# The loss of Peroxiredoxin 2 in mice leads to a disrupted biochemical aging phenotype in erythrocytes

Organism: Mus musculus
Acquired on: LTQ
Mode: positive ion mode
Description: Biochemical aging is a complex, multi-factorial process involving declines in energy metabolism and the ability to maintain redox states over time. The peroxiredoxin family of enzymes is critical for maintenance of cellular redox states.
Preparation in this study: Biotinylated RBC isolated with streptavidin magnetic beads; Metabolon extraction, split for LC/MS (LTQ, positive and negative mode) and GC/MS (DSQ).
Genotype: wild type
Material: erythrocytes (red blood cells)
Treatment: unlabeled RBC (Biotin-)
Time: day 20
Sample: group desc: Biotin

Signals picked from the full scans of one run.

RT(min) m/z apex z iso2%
1.13 303.9 1.2e5 - -
1.14 150.1 5.5e5 - -
1.14 151.2 1.6e5 - -
1.16 308.1 1.3e7 1 7
1.16 614.8 7.4e5 1 12
1.16 114.2 2.5e5 1 -
1.16 921.8 2.0e5 1 -
1.17 123.1 1.5e6 - -
1.17 292.2 8.8e4 1 9
1.18 137.0 9.3e5 1 -
1.24 664.0 9.0e5 1 6
1.25 262.2 3.0e5 1 3
1.27 202.2 1.6e5 1 -
1.30 124.1 9.5e5 1 2
1.30 290.1 1.4e5 1 -
1.30 129.1 9.9e4 - -
1.31 107.1 4.8e5 1 1
1.31 138.9 2.9e5 1 -
1.32 130.1 1.8e5 1 -
1.32 147.1 1.2e5 - -
1.34 921.4 1.1e5 - -
1.34 370.9 1.0e5 1 17
1.35 307.2 1.5e7 1 1
1.35 186.1 1.0e7 1 1
1.35 613.2 5.6e6 1 13
1.35 185.2 4.9e5 - -
1.35 918.9 2.0e5 - -
1.35 182.2 9.6e4 - -
1.40 396.1 1.6e5 1 5
1.42 218.1 5.1e5 1 3
1.46 132.1 1.9e5 - -
1.49 138.2 1.2e5 - -
1.51 135.1 4.6e7 1 1
1.51 268.9 1.3e6 1 2
1.51 529.0 2.2e5 1 5
1.51 268.1 1.5e5 - -
1.51 195.0 9.5e4 - -
1.52 132.2 3.9e5 1 -
1.55 126.1 8.9e4 - -
1.63 152.1 1.5e5 - -
1.65 182.1 9.8e4 - -
1.66 168.1 1.2e5 - -
1.67 100.1 9.2e4 - -
1.85 567.9 1.1e5 1 -
1.85 174.1 2.7e7 1 1
1.85 347.0 9.6e5 1 2
1.86 173.3 1.6e6 - -
1.86 346.2 1.3e5 - -
1.86 172.2 1.3e5 - -
1.86 567.7 9.4e4 1 -
1.87 247.1 1.2e5 1 -
1.88 166.1 2.4e5 - -
1.95 195.9 1.4e5 - -
1.98 212.0 1.1e5 - -
1.98 226.0 1.4e5 1 -
2.04 220.1 1.9e5 1 6
2.18 129.1 9.7e4 - -
2.22 210.1 2.1e7 1 1
2.22 419.0 1.0e6 1 4
2.22 418.3 3.1e5 - -
2.22 603.9 8.8e4 1 -
2.24 298.1 1.2e5 1 -
2.27 270.0 1.9e5 1 -
2.30 240.1 9.0e4 1 -
2.30 130.2 9.1e5 1 -
2.40 124.1 9.0e4 - -
2.49 114.1 3.8e5 1 -
2.50 314.1 1.8e5 1 5
2.57 198.0 1.1e5 - -
2.58 197.0 3.3e5 - -
2.59 192.1 1.2e5 1 -
2.60 169.1 4.2e6 - -
2.60 186.0 1.9e6 - -
2.60 170.1 9.9e5 1 -
2.60 187.0 5.1e5 1 -
2.60 191.1 3.7e5 - -
2.60 359.0 2.3e5 1 11
2.60 336.7 1.3e5 - -
2.60 358.1 1.0e5 - -
2.61 168.2 8.9e5 - -
2.61 352.8 1.1e5 - -
2.62 201.9 2.6e6 1 -
2.62 368.1 7.6e5 - -
2.62 385.4 5.5e5 - -
2.62 207.1 5.4e5 1 -
2.62 390.9 4.4e5 1 7
2.62 390.1 1.1e5 - -
2.63 185.1 1.1e7 - -
2.63 368.8 2.6e6 1 3
2.63 457.2 7.9e5 1 13
2.63 606.0 1.1e5 1 16
2.63 201.3 5.2e5 - -
2.63 184.1 4.1e5 - -
2.68 195.9 1.5e5 - -
2.69 358.2 1.3e5 1 -
2.73 593.2 1.0e5 - -
2.74 200.1 5.0e7 1 -
2.74 202.0 1.6e7 1 1
2.74 398.7 1.2e6 1 -
2.74 400.7 7.9e5 1 20
